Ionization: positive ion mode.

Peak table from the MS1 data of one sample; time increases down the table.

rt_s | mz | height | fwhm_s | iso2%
5 | 165.046 | 8.1e3 | 2 | -
9 | 290.944 | 9.5e3 | 7 | -
10 | 273.955 | 1.5e4 | 3 | -
10 | 165.043 | 8.7e3 | 12 | -
10 | 279.092 | 7.7e3 | 11 | -
11 | 231.904 | 7.0e3 | 8 | -
11 | 255.006 | 5.3e3 | 6 | -
11 | 272.929 | 5.9e3 | 4 | -
12 | 215.089 | 8.2e3 | 8 | -
12 | 220.163 | 5.2e3 | 2 | -
13 | 220.166 | 5.6e3 | 2 | -
13 | 232.924 | 6.8e3 | 8 | -
15 | 290.941 | 9.9e3 | 4 | -
15 | 279.089 | 7.1e3 | 3 | -
16 | 220.023 | 7.8e3 | 5 | -
16 | 232.927 | 7.2e3 | 4 | -
16 | 220.020 | 7.3e3 | 13 | -
16 | 297.112 | 1.2e4 | 2 | -
16 | 259.140 | 8.4e3 | 3 | -
16 | 265.143 | 3.2e4 | 2 | 40
16 | 204.223 | 2.2e4 | 2 | -
16 | 185.021 | 6.7e3 | 3 | -
17 | 255.942 | 1.0e4 | 15 | -
17 | 146.162 | 3.4e4 | 2 | -
18 | 215.221 | 6.7e3 | 2 | -
18 | 171.099 | 3.6e4 | 2 | -
18 | 187.054 | 3.0e4 | 2 | -
18 | 273.948 | 1.9e4 | 1 | -
18 | 245.231 | 1.1e4 | 2 | -
18 | 126.995 | 1.1e4 | 2 | -
18 | 168.021 | 7.6e3 | 2 | -
18 | 186.034 | 6.1e3 | 2 | -
18 | 82.012 | 3.7e4 | 2 | -
18 | 151.033 | 3.5e4 | 2 | 14
18 | 257.975 | 2.6e4 | 2 | -
18 | 224.986 | 2.5e4 | 2 | -
18 | 198.938 | 2.2e4 | 2 | -
18 | 178.118 | 2.2e4 | 2 | -
18 | 169.042 | 2.1e4 | 1 | -
18 | 301.034 | 2.1e4 | 1 | -
18 | 146.027 | 1.7e4 | 2 | -
18 | 244.162 | 1.7e4 | 2 | -
18 | 341.191 | 1.1e4 | 2 | -
18 | 186.631 | 1.0e4 | 2 | -
18 | 323.088 | 1.0e4 | 2 | -
18 | 200.108 | 9.1e3 | 1 | -
18 | 216.947 | 9.0e3 | 2 | -
18 | 168.562 | 8.9e3 | 2 | -
18 | 182.087 | 7.8e3 | 2 | -
18 | 210.593 | 7.2e3 | 2 | -
18 | 159.556 | 7.0e3 | 2 | -
18 | 73.529 | 6.9e3 | 2 | -
18 | 163.105 | 6.7e3 | 2 | -
18 | 202.627 | 6.5e3 | 2 | -
18 | 83.011 | 5.4e3 | 1 | -
18 | 195.085 | 5.2e3 | 2 | -
19 | 243.995 | 3.6e4 | 2 | -
19 | 204.131 | 2.5e4 | 1 | -
19 | 239.966 | 2.0e4 | 2 | -
19 | 372.258 | 1.5e4 | 2 | -
19 | 398.213 | 8.8e3 | 2 | -
19 | 84.078 | 3.6e4 | 1 | -
19 | 373.039 | 1.4e4 | 1 | -
19 | 458.150 | 6.2e3 | 1 | -
19 | 309.163 | 5.7e3 | 2 | -
19 | 394.239 | 5.2e3 | 1 | -
19 | 404.992 | 3.3e4 | 1 | -
19 | 288.920 | 3.2e4 | 1 | -
19 | 427.150 | 2.6e4 | 1 | -
19 | 169.092 | 2.2e4 | 1 | -
19 | 540.967 | 1.4e4 | 1 | -
19 | 420.969 | 1.4e4 | 1 | -
19 | 262.140 | 5.5e3 | 2 | -
20 | 304.894 | 4.0e4 | 1 | -
20 | 320.868 | 2.8e4 | 2 | -
20 | 494.976 | 2.6e4 | 1 | -
20 | 479.002 | 2.4e4 | 1 | -
20 | 531.015 | 1.7e4 | 1 | -
20 | 440.868 | 1.6e4 | 1 | -
20 | 424.892 | 1.4e4 | 1 | -
20 | 209.046 | 1.3e4 | 1 | -
20 | 411.014 | 1.1e4 | 1 | -
20 | 459.099 | 1.1e4 | 1 | -
20 | 291.010 | 1.0e4 | 1 | -
20 | 456.843 | 1.0e4 | 2 | -
20 | 178.057 | 1.0e4 | 2 | -
20 | 360.999 | 1.0e4 | 2 | -
20 | 336.841 | 9.4e3 | 2 | -
20 | 426.986 | 9.0e3 | 1 | -
20 | 508.859 | 8.4e3 | 2 | -
20 | 682.968 | 8.2e3 | 1 | -
20 | 524.834 | 6.9e3 | 1 | -
20 | 576.846 | 6.8e3 | 1 | -
20 | 372.879 | 5.6e3 | 1 | -
20 | 356.904 | 5.6e3 | 2 | -
20 | 336.013 | 5.4e3 | 1 | -
20 | 614.811 | 4.2e4 | 1 | -
20 | 494.809 | 3.9e4 | 1 | -
20 | 200.039 | 3.7e4 | 2 | -
20 | 666.828 | 3.1e4 | 1 | -
20 | 750.789 | 2.8e4 | 1 | -
20 | 734.812 | 2.7e4 | 1 | -
20 | 106.948 | 2.7e4 | 1 | -
20 | 578.937 | 2.6e4 | 1 | -
20 | 371.031 | 2.5e4 | 1 | -
20 | 326.885 | 2.5e4 | 1 | -
20 | 582.863 | 2.5e4 | 1 | -
20 | 430.913 | 2.3e4 | 1 | -
20 | 818.777 | 2.2e4 | 1 | -
20 | 260.895 | 2.2e4 | 1 | -
20 | 562.796 | 2.0e4 | 1 | -
20 | 342.860 | 1.9e4 | 1 | -
20 | 698.772 | 1.8e4 | 1 | -
20 | 802.800 | 1.8e4 | 1 | -
20 | 362.926 | 1.7e4 | 1 | -
20 | 374.971 | 1.7e4 | 1 | -
20 | 834.748 | 1.6e4 | 1 | -
20 | 124.919 | 1.6e4 | 1 | -
20 | 718.843 | 1.5e4 | 1 | -
20 | 510.947 | 1.4e4 | 1 | -
20 | 351.987 | 1.4e4 | 1 | -
20 | 310.910 | 1.3e4 | 1 | -
20 | 396.873 | 1.3e4 | 1 | -
20 | 412.845 | 1.3e4 | 1 | -
20 | 367.960 | 1.1e4 | 1 | -
20 | 355.055 | 1.0e4 | 1 | -
20 | 574.991 | 9.4e3 | 1 | -
20 | 594.907 | 8.1e3 | 1 | -
20 | 189.159 | 7.5e3 | 2 | -
20 | 90.974 | 7.2e3 | 2 | -
20 | 555.951 | 7.2e3 | 1 | -
20 | 564.962 | 6.6e3 | 1 | -
20 | 188.173 | 5.7e3 | 2 | -
20 | 158.960 | 3.0e4 | 2 | -
20 | 197.098 | 1.6e4 | 2 | -
20 | 179.088 | 1.1e4 | 2 | -
21 | 181.959 | 2.5e4 | 1 | -
21 | 165.984 | 1.5e4 | 1 | -
21 | 180.900 | 1.7e4 | 1 | -
21 | 196.874 | 1.5e4 | 2 | -
21 | 157.104 | 6.9e3 | 2 | -
21 | 110.069 | 4.1e4 | 1 | -
21 | 169.983 | 2.0e4 | 1 | -
21 | 221.017 | 1.6e4 | 1 | -
21 | 353.051 | 1.5e4 | 1 | -
21 | 304.158 | 1.2e4 | 2 | -
21 | 333.175 | 1.2e4 | 1 | -
21 | 332.984 | 1.1e4 | 3 | -
21 | 169.055 | 1.1e4 | 1 | -
21 | 348.959 | 1.1e4 | 1 | -
21 | 185.957 | 1.1e4 | 2 | -
21 | 151.044 | 1.0e4 | 1 | -
21 | 137.068 | 9.7e3 | 2 | -
21 | 162.954 | 9.6e3 | 2 | -
21 | 304.998 | 8.1e3 | 2 | -
21 | 189.133 | 7.0e3 | 1 | -
21 | 290.143 | 7.0e3 | 1 | -
21 | 468.922 | 6.3e3 | 1 | -
21 | 452.942 | 5.4e3 | 2 | -
22 | 291.129 | 4.0e4 | 1 | -
22 | 124.997 | 1.6e4 | 1 | -
22 | 326.011 | 9.9e3 | 2 | -
22 | 290.961 | 9.5e3 | 2 | -
22 | 301.186 | 9.3e3 | 2 | -
22 | 313.028 | 9.0e3 | 2 | -
22 | 274.989 | 8.7e3 | 2 | -
22 | 331.197 | 8.0e3 | 1 | -
22 | 320.972 | 8.0e3 | 2 | -
22 | 405.197 | 8.0e3 | 2 | -
22 | 164.006 | 6.8e3 | 2 | -
22 | 137.066 | 6.4e3 | 2 | -
22 | 416.018 | 5.3e3 | 2 | -
22 | 400.055 | 5.2e3 | 2 | -
22 | 148.058 | 3.6e4 | 2 | -
22 | 283.017 | 3.3e4 | 2 | -
22 | 253.004 | 3.2e4 | 2 | -
22 | 84.042 | 1.8e4 | 1 | -
22 | 489.115 | 1.8e4 | 2 | -
22 | 511.096 | 1.1e4 | 1 | -
22 | 126.019 | 1.1e4 | 1 | -
22 | 159.073 | 9.6e3 | 1 | -
22 | 298.991 | 9.5e3 | 2 | -
22 | 235.018 | 6.7e3 | 2 | -
22 | 268.982 | 6.4e3 | 2 | -
22 | 315.199 | 6.1e3 | 3 | -
22 | 102.052 | 5.8e3 | 1 | -
22 | 417.246 | 5.5e3 | 4 | -
22 | 324.050 | 5.2e3 | 1 | -
22 | 430.230 | 9.6e3 | 2 | -
22 | 501.036 | 6.8e3 | 2 | -
22 | 80.971 | 5.6e3 | 2 | -
22 | 214.088 | 3.2e4 | 2 | -
22 | 261.100 | 3.0e4 | 2 | -
22 | 112.997 | 2.5e4 | 2 | -
22 | 114.063 | 2.0e4 | 2 | -
22 | 249.152 | 8.0e3 | 1 | -
22 | 485.063 | 8.0e3 | 2 | -
22 | 241.026 | 7.4e3 | 2 | -
23 | 543.134 | 2.6e4 | 2 | 11
23 | 332.093 | 2.6e4 | 2 | -
